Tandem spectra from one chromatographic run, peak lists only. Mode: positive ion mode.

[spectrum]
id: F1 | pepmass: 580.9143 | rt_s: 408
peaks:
(123.123 33%)
(311.301 30%)
(368.354 100%)
(369.352 36%)

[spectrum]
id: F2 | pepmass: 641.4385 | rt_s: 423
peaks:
(117.095 5%)
(175.136 5%)
(641.439 100%)

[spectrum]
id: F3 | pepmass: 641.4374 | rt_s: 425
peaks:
(117.096 4%)
(283.265 1%)
(621.414 1%)
(641.438 100%)

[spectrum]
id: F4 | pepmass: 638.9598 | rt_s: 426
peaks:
(117.097 100%)
(118.100 44%)
(175.137 80%)
(283.269 30%)
(371.240 32%)
(505.330 29%)

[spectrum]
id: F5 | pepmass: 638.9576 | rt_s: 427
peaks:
(117.096 100%)
(175.138 42%)
(255.161 19%)
(371.246 32%)
(621.417 20%)

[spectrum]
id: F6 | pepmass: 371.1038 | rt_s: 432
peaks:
(73.053 27%)
(91.062 13%)
(149.047 11%)
(167.058 12%)
(169.038 6%)
(225.045 9%)
(267.003 24%)
(268.002 6%)
(268.981 23%)
(269.980 4%)
(270.979 3%)
(281.053 12%)
(283.035 15%)
(284.034 5%)
(285.013 100%)
(286.013 25%)
(287.011 16%)
(299.065 47%)
(300.065 11%)
(301.061 7%)
(303.023 11%)
(304.020 3%)
(355.071 7%)
(356.075 4%)
(368.426 5%)

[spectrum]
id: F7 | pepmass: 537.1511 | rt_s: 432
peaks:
(73.053 13%)
(91.063 6%)
(167.058 6%)
(207.037 4%)
(223.068 65%)
(224.069 7%)
(225.046 38%)
(226.049 9%)
(227.041 3%)
(267.002 12%)
(268.006 3%)
(281.053 11%)
(281.301 6%)
(282.283 43%)
(283.285 9%)
(285.013 68%)
(286.015 13%)
(287.012 11%)
(297.085 4%)
(299.065 54%)
(299.309 8%)
(300.064 13%)
(301.063 8%)
(303.020 5%)
(355.073 100%)
(356.074 37%)
(357.071 23%)
(359.031 7%)
(371.104 18%)
(372.105 7%)
(373.094 5%)

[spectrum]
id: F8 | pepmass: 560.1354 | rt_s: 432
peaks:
(73.054 4%)
(223.070 6%)
(224.064 6%)
(225.066 15%)
(226.047 4%)
(227.040 4%)
(228.043 8%)
(268.997 5%)
(283.052 6%)
(287.012 6%)
(288.009 4%)
(299.063 6%)
(300.067 6%)
(301.062 14%)
(302.066 7%)
(356.075 6%)
(357.069 13%)
(358.069 14%)
(373.109 4%)
(375.095 3%)
(560.135 100%)

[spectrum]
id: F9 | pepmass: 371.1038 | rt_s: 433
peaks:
(73.053 20%)
(91.062 13%)
(149.050 13%)
(167.060 15%)
(223.070 4%)
(225.045 4%)
(265.022 4%)
(267.000 28%)
(267.999 4%)
(268.982 15%)
(269.981 5%)
(270.976 7%)
(281.054 14%)
(283.035 15%)
(285.013 100%)
(286.010 24%)
(287.012 20%)
(299.064 44%)
(300.066 14%)
(301.059 7%)
(303.023 7%)
(355.074 12%)
(356.067 5%)
(368.428 17%)
(369.431 5%)

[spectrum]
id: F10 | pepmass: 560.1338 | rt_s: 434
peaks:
(223.067 12%)
(224.070 11%)
(225.067 11%)
(226.064 9%)
(302.058 7%)
(357.071 16%)
(358.075 10%)
(359.067 9%)
(374.100 9%)
(560.134 100%)

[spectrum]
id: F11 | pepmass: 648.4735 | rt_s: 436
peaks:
(99.086 11%)
(115.080 12%)
(117.095 71%)
(147.120 11%)
(175.137 59%)
(233.178 18%)
(291.117 11%)
(347.178 30%)
(348.190 10%)
(441.290 33%)
(442.295 20%)
(648.464 100%)

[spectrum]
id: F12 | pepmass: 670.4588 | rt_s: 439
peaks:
(117.095 2%)
(175.136 2%)
(355.071 2%)
(389.263 1%)
(447.295 2%)
(667.464 2%)
(667.798 3%)
(670.460 100%)

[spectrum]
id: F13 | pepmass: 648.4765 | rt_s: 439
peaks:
(87.048 27%)
(99.086 20%)
(108.086 26%)
(115.080 19%)
(117.096 100%)
(137.111 28%)
(147.120 20%)
(175.139 76%)
(233.176 24%)
(347.182 57%)
(441.294 93%)
(442.299 30%)
(591.401 21%)

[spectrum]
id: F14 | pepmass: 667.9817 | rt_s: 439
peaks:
(117.095 100%)
(175.136 28%)
(233.179 41%)
(313.201 35%)
(389.264 37%)
(447.295 28%)

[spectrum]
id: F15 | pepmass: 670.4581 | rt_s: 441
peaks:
(117.096 4%)
(175.135 3%)
(299.064 3%)
(355.071 6%)
(667.447 5%)
(667.795 9%)
(668.129 3%)
(670.458 100%)

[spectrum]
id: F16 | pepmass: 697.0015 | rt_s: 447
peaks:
(115.080 18%)
(117.096 100%)
(118.100 17%)
(157.108 28%)
(175.136 74%)
(186.125 24%)
(233.178 59%)
(313.197 14%)
(331.214 14%)
(349.260 14%)
(371.238 15%)

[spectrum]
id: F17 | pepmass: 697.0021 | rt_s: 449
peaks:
(117.095 100%)
(175.136 80%)
(186.127 38%)
(215.147 37%)
(233.177 42%)
(371.246 23%)
(389.252 48%)
(390.255 20%)

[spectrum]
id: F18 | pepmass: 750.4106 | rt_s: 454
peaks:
(709.267 5%)
(709.382 100%)
(710.385 52%)
(711.385 44%)
(712.376 18%)
(747.494 5%)

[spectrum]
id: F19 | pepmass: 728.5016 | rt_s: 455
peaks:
(81.037 1%)
(87.052 2%)
(117.095 5%)
(175.136 6%)
(186.128 2%)
(215.147 1%)
(233.177 3%)
(389.256 1%)
(429.282 2%)
(447.299 1%)
(685.432 2%)
(686.433 2%)
(728.501 100%)

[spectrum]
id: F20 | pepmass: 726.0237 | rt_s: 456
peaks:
(99.084 13%)
(117.095 86%)
(157.107 11%)
(175.138 100%)
(186.128 22%)
(233.180 49%)
(234.180 15%)
(291.219 38%)
(389.258 15%)
(429.281 18%)
(487.324 21%)
(685.441 21%)
(686.450 11%)

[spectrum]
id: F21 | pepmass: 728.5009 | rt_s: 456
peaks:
(81.040 1%)
(115.082 1%)
(117.096 4%)
(157.105 1%)
(175.137 6%)
(186.128 1%)
(215.148 1%)
(233.176 2%)
(234.184 1%)
(291.219 1%)
(313.196 1%)
(389.253 1%)
(447.297 1%)
(685.441 1%)
(728.500 100%)

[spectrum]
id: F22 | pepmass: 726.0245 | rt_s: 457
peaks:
(115.077 12%)
(117.096 100%)
(175.137 57%)
(186.128 39%)
(215.147 18%)
(233.178 39%)
(291.221 19%)
(313.200 10%)
(331.209 10%)
(371.241 18%)
(429.282 17%)
(447.296 13%)
(563.376 11%)
(685.433 14%)

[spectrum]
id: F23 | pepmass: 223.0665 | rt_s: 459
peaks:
(91.063 6%)
(149.049 6%)
(169.041 11%)
(189.027 6%)
(191.005 37%)
(192.005 10%)
(195.001 6%)
(196.980 10%)
(207.036 49%)
(208.038 12%)
(209.015 100%)
(210.017 20%)
(211.009 9%)
(213.003 5%)

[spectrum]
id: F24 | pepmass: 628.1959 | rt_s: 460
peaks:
(73.053 11%)
(91.063 6%)
(149.049 6%)
(167.059 9%)
(223.067 65%)
(224.068 13%)
(225.047 25%)
(226.047 5%)
(267.002 9%)
(281.054 10%)
(285.013 40%)
(286.013 10%)
(287.011 5%)
(297.085 10%)
(299.064 52%)
(300.066 13%)
(301.061 8%)
(303.023 4%)
(341.020 5%)
(355.072 100%)
(356.074 34%)
(357.070 23%)
(358.071 3%)
(359.030 26%)
(360.032 8%)
(361.031 5%)
(371.103 23%)
(372.104 8%)
(373.091 7%)
(429.089 8%)
(430.092 4%)

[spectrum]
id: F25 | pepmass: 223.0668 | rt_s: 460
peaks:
(91.063 14%)
(151.025 11%)
(191.004 49%)
(207.034 53%)
(209.016 100%)
(210.019 13%)

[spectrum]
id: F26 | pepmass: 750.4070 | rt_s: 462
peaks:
(117.095 4%)
(709.383 100%)
(710.387 41%)
(711.382 43%)
(712.387 21%)

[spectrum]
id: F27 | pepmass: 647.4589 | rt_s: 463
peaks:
(87.050 2%)
(147.122 4%)
(189.166 3%)
(235.054 1%)
(291.119 4%)
(347.178 12%)
(348.185 3%)
(349.189 1%)
(385.231 3%)
(386.233 1%)
(403.245 4%)
(441.293 14%)
(442.296 5%)
(443.299 1%)
(591.400 2%)
(647.461 100%)

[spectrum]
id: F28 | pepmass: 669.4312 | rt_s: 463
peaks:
(87.050 6%)
(227.132 3%)
(359.037 3%)
(397.227 4%)
(415.235 3%)
(646.432 4%)
(646.917 3%)
(667.792 6%)
(669.432 100%)

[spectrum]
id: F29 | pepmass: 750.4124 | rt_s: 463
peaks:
(175.136 5%)
(709.380 100%)
(710.386 48%)
(711.382 41%)
(712.390 10%)
(713.386 4%)
(747.502 4%)

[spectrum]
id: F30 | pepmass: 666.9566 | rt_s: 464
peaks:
(87.050 100%)
(145.088 27%)
(203.128 30%)
(497.274 25%)
(646.437 27%)
(646.931 22%)
(663.471 28%)

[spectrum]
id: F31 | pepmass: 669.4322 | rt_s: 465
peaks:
(87.049 10%)
(117.096 5%)
(227.129 4%)
(622.029 3%)
(646.431 6%)
(669.430 100%)

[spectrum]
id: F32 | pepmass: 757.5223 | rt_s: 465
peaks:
(117.096 6%)
(157.103 2%)
(175.137 2%)
(186.129 1%)
(233.178 2%)
(291.217 1%)
(389.252 1%)
(712.400 1%)
(713.388 1%)
(757.523 100%)

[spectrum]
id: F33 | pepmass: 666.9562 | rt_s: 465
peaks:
(87.049 100%)
(117.095 49%)
(175.137 37%)
(233.176 30%)
(495.266 28%)
(646.430 29%)
(665.434 34%)

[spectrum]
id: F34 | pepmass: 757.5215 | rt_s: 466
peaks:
(117.096 9%)
(118.097 1%)
(175.137 5%)
(176.143 1%)
(186.127 2%)
(215.147 2%)
(233.179 3%)
(371.239 1%)
(389.258 1%)
(713.377 1%)
(757.522 100%)

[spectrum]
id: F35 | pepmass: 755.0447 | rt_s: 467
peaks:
(81.037 11%)
(87.050 9%)
(99.086 9%)
(115.079 9%)
(117.096 100%)
(157.105 9%)
(175.137 51%)
(186.128 25%)
(233.178 60%)
(255.158 12%)
(291.218 21%)
(292.220 7%)
(313.199 11%)
(389.260 8%)
(505.336 11%)
(603.410 14%)
(621.421 7%)
(695.351 9%)
(710.391 37%)
(711.283 8%)
(711.378 83%)
(712.381 44%)
(713.385 15%)
(737.505 12%)

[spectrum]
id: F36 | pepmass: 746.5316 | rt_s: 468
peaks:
(99.085 6%)
(115.079 11%)
(117.095 100%)
(118.101 8%)
(119.089 15%)
(157.107 8%)
(175.137 61%)
(176.138 5%)
(186.126 12%)
(233.178 43%)
(255.158 9%)
(291.217 21%)
(313.207 12%)
(355.079 5%)
(371.240 8%)
(389.251 9%)
(429.286 7%)
(447.283 5%)
(487.325 9%)
(505.342 10%)
(563.372 7%)
(661.462 10%)
(679.462 5%)
(709.382 92%)
(710.386 21%)

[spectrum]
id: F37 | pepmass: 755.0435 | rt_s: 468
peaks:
(115.080 15%)
(117.096 86%)
(118.100 12%)
(157.106 9%)
(157.128 12%)
(175.137 72%)
(186.126 21%)
(215.147 22%)
(233.176 42%)
(244.171 10%)
(273.194 8%)
(291.220 16%)
(313.200 8%)
(331.214 10%)
(389.253 18%)
(429.283 12%)
(447.295 13%)
(621.427 9%)
(661.460 15%)
(710.390 53%)
(711.382 100%)
(712.384 57%)
(713.397 16%)

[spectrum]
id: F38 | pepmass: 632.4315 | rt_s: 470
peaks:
(73.051 2%)
(149.051 2%)
(157.125 7%)
(223.067 9%)
(224.067 9%)
(225.047 5%)
(225.070 5%)
(226.047 3%)
(285.013 8%)
(286.008 3%)
(287.011 6%)
(299.066 8%)
(300.065 8%)
(301.059 6%)
(355.071 11%)
(356.073 18%)
(357.067 11%)
(358.070 6%)
(359.042 4%)
(360.028 5%)
(361.027 4%)
(371.100 4%)
(373.073 2%)
(373.107 4%)
(431.095 2%)
(632.432 100%)

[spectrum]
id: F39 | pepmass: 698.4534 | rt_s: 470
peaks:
(87.050 13%)
(203.129 4%)
(355.075 4%)
(675.448 3%)
(698.453 100%)

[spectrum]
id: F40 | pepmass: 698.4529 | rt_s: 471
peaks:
(87.050 14%)
(145.089 2%)
(200.128 2%)
(203.136 3%)
(355.076 3%)
(675.448 3%)
(698.453 100%)

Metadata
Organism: Staphylococcus aureus
Instrument: maXis
Preparation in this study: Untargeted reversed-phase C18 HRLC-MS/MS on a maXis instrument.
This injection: method: RP-C18 untargeted HRLC-MS/MS, maXis; medium: CA-MHB
Dataset: UCSD U01 iARM Set01 COM01 CA-MHB Metabolomics Untargeted RP-C18
